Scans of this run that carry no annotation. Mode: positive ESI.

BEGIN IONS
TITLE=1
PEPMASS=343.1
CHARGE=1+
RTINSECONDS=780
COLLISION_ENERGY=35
324.9 999
326.0 934
289.9 766
272.0 245
144.8 140
179.9 137
273.0 92
163.8 84
127.1 64
243.2 63
259.1 61
217.2 47
284.2 47
180.9 42
END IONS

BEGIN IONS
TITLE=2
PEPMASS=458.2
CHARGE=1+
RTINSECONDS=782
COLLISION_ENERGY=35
387.2 999
440.1 735
134.0 257
278.1 200
END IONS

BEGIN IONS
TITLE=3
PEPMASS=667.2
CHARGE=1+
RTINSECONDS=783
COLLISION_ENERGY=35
324.9 999
636.5 492
648.8 286
541.9 222
288.8 205
487.0 161
326.1 106
269.1 100
247.1 95
367.8 83
649.5 75
249.3 47
241.2 43
468.5 42
END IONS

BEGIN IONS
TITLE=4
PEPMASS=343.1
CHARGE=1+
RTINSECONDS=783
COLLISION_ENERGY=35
324.7 999
283.3 445
300.3 379
224.8 312
163.1 276
272.0 273
290.0 266
237.2 231
254.1 226
216.1 220
259.7 182
258.2 176
271.2 147
END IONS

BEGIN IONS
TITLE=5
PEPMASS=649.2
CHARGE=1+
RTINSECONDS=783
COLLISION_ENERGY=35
649.6 999
325.2 425
383.6 372
451.5 359
463.6 355
623.5 291
298.2 228
469.5 222
515.5 197
312.4 173
242.2 160
393.5 160
386.5 102
385.8 99
END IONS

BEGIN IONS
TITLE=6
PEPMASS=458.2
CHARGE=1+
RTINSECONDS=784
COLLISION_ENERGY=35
278.2 999
342.5 635
277.5 500
295.3 474
END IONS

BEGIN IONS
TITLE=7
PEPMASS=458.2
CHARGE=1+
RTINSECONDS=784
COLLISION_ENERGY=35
175.0 999
295.4 649
441.4 487
440.3 392
132.7 347
296.6 169
END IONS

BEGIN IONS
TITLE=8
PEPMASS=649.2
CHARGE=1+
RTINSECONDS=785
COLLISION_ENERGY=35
649.4 999
631.5 886
383.6 647
324.7 479
518.7 410
366.7 374
253.2 270
271.1 270
621.7 269
552.0 196
307.5 99
326.0 82
487.7 78
309.2 77
END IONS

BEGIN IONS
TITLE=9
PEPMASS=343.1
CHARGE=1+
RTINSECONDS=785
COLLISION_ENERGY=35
289.9 999
283.1 545
324.4 505
271.8 375
326.8 373
243.4 350
325.3 236
181.2 124
211.0 118
231.8 98
230.3 95
END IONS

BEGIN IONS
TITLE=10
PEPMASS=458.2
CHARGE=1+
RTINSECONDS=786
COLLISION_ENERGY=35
270.4 999
326.2 786
177.2 764
423.5 729
295.7 377
END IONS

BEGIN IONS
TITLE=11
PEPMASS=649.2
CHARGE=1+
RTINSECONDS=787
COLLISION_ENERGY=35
649.6 999
487.4 522
352.6 465
343.6 385
630.8 213
325.8 166
369.3 149
486.4 141
570.4 141
491.0 119
488.2 92
368.2 79
509.5 65
END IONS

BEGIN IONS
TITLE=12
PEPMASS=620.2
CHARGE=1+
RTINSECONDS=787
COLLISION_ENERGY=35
457.9 999
325.0 580
289.0 258
343.0 149
258.8 79
271.1 74
439.9 59
253.0 58
342.2 54
324.4 51
306.7 47
504.4 39
486.9 34
END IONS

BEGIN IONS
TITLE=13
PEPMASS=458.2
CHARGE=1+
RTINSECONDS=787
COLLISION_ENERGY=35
442.2 999
360.5 830
445.8 604
415.5 424
404.3 408
310.3 361
210.3 176
END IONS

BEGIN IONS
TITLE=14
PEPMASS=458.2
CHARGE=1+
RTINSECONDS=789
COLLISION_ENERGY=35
332.6 999
END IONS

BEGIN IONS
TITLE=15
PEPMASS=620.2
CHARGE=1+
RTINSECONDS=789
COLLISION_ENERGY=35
457.9 999
325.0 685
288.9 212
342.9 201
439.9 60
270.9 53
306.7 36
END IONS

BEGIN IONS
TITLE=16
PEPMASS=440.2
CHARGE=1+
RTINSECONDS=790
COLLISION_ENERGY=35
277.9 999
440.4 512
186.3 385
296.2 379
356.5 340
270.5 251
422.3 223
324.8 139
298.4 111
END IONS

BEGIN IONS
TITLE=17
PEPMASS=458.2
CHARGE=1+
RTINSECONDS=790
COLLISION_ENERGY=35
297.9 999
442.4 797
309.5 759
136.1 440
415.4 356
296.8 253
234.4 235
162.9 191
322.3 67
END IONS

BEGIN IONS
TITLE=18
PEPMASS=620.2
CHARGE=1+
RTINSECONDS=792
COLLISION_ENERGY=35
457.9 999
325.1 538
288.9 254
343.0 151
324.4 93
342.3 52
271.1 49
252.8 47
440.2 41
258.9 38
486.9 37
276.9 30
END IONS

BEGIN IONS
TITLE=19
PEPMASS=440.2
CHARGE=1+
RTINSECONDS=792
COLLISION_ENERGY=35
242.4 999
380.4 460
186.2 383
307.4 319
421.4 247
404.1 246
243.8 222
302.3 197
256.1 155
299.5 153
394.7 145
270.3 131
191.2 106
371.2 98
END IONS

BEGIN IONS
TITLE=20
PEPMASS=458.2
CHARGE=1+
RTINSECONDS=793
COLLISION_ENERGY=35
416.1 999
442.2 885
363.2 819
141.2 547
212.9 541
297.1 494
295.4 450
355.2 298
372.0 262
END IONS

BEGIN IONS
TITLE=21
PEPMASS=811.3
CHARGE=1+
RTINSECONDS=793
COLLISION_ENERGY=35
811.6 999
495.5 231
764.6 156
750.8 132
591.1 96
712.1 95
569.6 87
464.4 75
769.7 66
559.8 54
359.3 51
END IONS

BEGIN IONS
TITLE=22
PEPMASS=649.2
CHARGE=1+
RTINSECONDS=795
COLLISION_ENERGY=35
325.0 999
486.9 440
288.7 223
252.9 135
612.8 54
533.0 43
486.1 41
452.4 38
END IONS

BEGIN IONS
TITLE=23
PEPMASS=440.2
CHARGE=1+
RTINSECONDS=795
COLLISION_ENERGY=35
243.4 999
242.4 921
215.1 845
352.5 606
327.0 551
366.5 430
380.3 427
325.4 364
423.4 265
299.3 220
422.4 171
398.3 144
320.0 104
END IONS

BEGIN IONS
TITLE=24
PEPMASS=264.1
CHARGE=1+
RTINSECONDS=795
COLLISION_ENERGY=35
246.0 999
200.0 185
218.1 62
228.1 51
174.1 50
END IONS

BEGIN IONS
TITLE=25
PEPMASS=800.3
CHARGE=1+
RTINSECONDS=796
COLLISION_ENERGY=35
697.5 999
645.8 934
713.7 892
548.7 884
518.8 847
626.3 659
544.7 432
683.6 426
479.7 380
END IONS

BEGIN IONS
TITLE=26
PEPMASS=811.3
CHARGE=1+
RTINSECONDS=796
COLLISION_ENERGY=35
595.9 999
613.5 386
532.6 386
510.5 314
415.6 142
671.4 127
324.4 97
END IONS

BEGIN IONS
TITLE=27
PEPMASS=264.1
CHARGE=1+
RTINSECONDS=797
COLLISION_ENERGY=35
246.0 999
228.0 184
200.1 108
218.1 43
END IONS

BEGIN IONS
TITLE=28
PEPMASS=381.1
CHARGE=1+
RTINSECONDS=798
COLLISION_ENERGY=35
219.0 999
200.9 796
218.2 161
116.1 73
141.2 38
END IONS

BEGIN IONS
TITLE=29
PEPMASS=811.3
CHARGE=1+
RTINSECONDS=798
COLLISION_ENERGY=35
811.6 999
750.3 77
509.9 75
661.4 67
559.9 39
660.5 25
418.2 20
524.4 17
613.5 14
END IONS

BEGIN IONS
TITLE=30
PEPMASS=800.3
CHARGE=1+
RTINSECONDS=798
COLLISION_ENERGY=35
550.1 999
758.0 947
310.4 889
689.5 879
673.6 606
544.5 596
547.8 444
END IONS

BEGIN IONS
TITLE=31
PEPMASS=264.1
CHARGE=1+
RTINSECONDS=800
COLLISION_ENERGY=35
246.0 999
228.1 199
200.0 84
218.1 33
END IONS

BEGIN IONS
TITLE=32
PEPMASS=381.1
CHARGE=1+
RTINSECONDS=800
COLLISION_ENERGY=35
219.1 999
201.0 808
218.2 453
118.1 92
290.3 58
338.1 38
116.0 33
END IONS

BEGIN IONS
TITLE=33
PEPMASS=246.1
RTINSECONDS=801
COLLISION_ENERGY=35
174.0 999
228.0 249
END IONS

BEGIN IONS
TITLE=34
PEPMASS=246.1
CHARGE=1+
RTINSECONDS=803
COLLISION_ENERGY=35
174.0 999
228.0 233
END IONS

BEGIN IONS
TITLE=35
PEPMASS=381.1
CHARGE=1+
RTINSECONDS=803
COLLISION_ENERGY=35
201.0 999
219.0 895
218.0 627
115.9 283
117.0 81
353.6 50
END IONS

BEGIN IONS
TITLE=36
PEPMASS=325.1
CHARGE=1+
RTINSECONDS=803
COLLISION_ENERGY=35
290.0 999
272.0 533
269.2 476
308.1 192
268.5 188
254.0 153
270.3 140
259.7 133
162.8 101
163.8 92
126.9 82
144.8 80
127.9 80
218.2 53
END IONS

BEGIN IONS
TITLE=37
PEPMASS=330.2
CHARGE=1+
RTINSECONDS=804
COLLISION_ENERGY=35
312.1 999
END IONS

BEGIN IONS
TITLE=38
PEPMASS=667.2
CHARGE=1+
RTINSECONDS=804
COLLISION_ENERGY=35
325.0 999
650.0 388
487.1 327
236.1 150
648.8 145
550.6 143
343.1 138
613.2 109
313.2 106
486.3 101
271.1 73
384.9 66
289.7 58
326.0 57
END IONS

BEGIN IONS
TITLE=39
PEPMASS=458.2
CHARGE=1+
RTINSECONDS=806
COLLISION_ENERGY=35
440.1 999
306.9 195
295.5 150
342.9 143
END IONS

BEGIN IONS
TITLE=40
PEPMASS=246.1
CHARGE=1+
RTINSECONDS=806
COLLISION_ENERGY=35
174.0 999
228.0 242
END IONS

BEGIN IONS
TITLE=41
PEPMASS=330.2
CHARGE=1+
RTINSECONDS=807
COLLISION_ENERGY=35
312.1 999
END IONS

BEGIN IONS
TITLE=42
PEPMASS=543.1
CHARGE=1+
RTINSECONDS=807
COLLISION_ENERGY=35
381.1 999
363.2 344
END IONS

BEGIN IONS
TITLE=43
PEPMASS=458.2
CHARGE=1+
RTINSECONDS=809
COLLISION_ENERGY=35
277.5 999
342.9 958
278.2 390
440.3 342
END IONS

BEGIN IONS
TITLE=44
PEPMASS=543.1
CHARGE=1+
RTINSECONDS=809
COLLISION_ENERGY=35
381.1 999
363.0 396
END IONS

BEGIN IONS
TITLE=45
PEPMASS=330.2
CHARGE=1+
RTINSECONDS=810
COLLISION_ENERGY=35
312.1 999
END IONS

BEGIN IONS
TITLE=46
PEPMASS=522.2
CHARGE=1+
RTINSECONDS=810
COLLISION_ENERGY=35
325.2 999
324.5 505
342.9 365
504.7 350
486.9 267
270.3 241
271.4 210
289.0 186
258.7 117
298.5 71
287.8 68
373.3 64
296.4 58
521.9 33
END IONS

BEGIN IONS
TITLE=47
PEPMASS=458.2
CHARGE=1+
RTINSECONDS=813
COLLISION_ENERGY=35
440.4 999
278.0 781
430.8 337
403.8 178
357.5 172
180.6 153
183.0 138
296.2 106
END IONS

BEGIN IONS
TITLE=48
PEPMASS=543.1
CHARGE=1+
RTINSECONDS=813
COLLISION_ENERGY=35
381.1 999
363.1 382
END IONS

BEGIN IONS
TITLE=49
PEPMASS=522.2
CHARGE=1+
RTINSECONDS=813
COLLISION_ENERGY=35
325.0 999
342.8 345
297.5 290
486.7 177
294.4 148
270.3 113
288.9 98
494.5 90
298.2 86
485.7 83
296.6 74
305.4 61
293.3 54
490.6 52
END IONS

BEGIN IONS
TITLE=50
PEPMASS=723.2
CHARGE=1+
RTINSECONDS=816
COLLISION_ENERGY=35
219.3 999
560.1 756
441.1 596
440.0 344
704.1 260
313.0 197
381.3 128
338.8 100
END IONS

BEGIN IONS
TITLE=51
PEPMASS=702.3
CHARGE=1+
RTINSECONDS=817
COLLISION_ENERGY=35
540.0 999
521.8 939
504.1 776
378.1 487
438.3 462
451.3 446
341.6 371
394.9 255
435.5 162
612.2 121
392.2 71
510.1 71
END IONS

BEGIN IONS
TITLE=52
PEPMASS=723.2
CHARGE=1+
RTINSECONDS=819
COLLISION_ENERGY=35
543.3 999
704.2 470
381.1 297
677.5 290
560.2 258
705.0 178
558.7 172
525.4 171
330.0 103
561.4 96
END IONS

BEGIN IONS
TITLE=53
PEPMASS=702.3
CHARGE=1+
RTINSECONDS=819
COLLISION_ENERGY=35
540.2 999
420.4 446
552.2 320
555.4 269
480.0 262
504.5 248
570.5 233
531.2 218
277.3 182
END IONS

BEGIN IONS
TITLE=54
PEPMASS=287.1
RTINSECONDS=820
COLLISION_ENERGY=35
186.0 999
197.0 176
168.0 142
269.2 64
241.0 62
169.1 52
END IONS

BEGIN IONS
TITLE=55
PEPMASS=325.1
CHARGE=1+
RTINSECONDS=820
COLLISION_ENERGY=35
269.1 999
289.9 614
268.3 366
270.2 356
272.0 226
308.1 95
259.9 86
162.9 70
163.9 69
254.2 54
248.1 50
127.9 48
145.0 39
212.0 34
END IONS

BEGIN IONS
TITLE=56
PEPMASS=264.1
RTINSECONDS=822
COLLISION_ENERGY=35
246.0 999
228.0 516
200.0 160
209.9 153
198.0 86
216.0 79
218.1 45
174.1 35
END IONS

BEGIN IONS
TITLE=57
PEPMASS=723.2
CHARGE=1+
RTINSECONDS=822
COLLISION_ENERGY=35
723.1 999
360.2 686
543.3 522
567.4 353
485.6 314
561.3 257
473.2 255
560.2 249
558.1 195
408.8 191
467.2 182
468.9 181
639.3 180
218.2 179
END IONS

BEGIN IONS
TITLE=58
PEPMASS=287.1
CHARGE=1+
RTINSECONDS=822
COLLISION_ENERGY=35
186.0 999
197.0 172
168.0 135
269.1 73
241.1 62
169.1 44
END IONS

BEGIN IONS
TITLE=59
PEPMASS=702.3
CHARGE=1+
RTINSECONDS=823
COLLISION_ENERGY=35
540.2 999
481.6 725
633.8 518
530.8 366
360.1 216
544.4 196
516.3 157
510.6 131
432.9 128
521.8 89
571.5 70
END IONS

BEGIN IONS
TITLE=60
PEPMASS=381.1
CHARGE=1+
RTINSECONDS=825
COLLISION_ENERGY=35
218.9 999
200.9 664
363.3 50
END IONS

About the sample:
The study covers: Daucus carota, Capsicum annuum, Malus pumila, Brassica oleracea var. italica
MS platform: LTQ-FT (Thermo Fisher Scientific)
Run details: isolate: KDRI2022_SE62_KP011; organism: Citrus sinensis; tissue: peeled fruit
Title: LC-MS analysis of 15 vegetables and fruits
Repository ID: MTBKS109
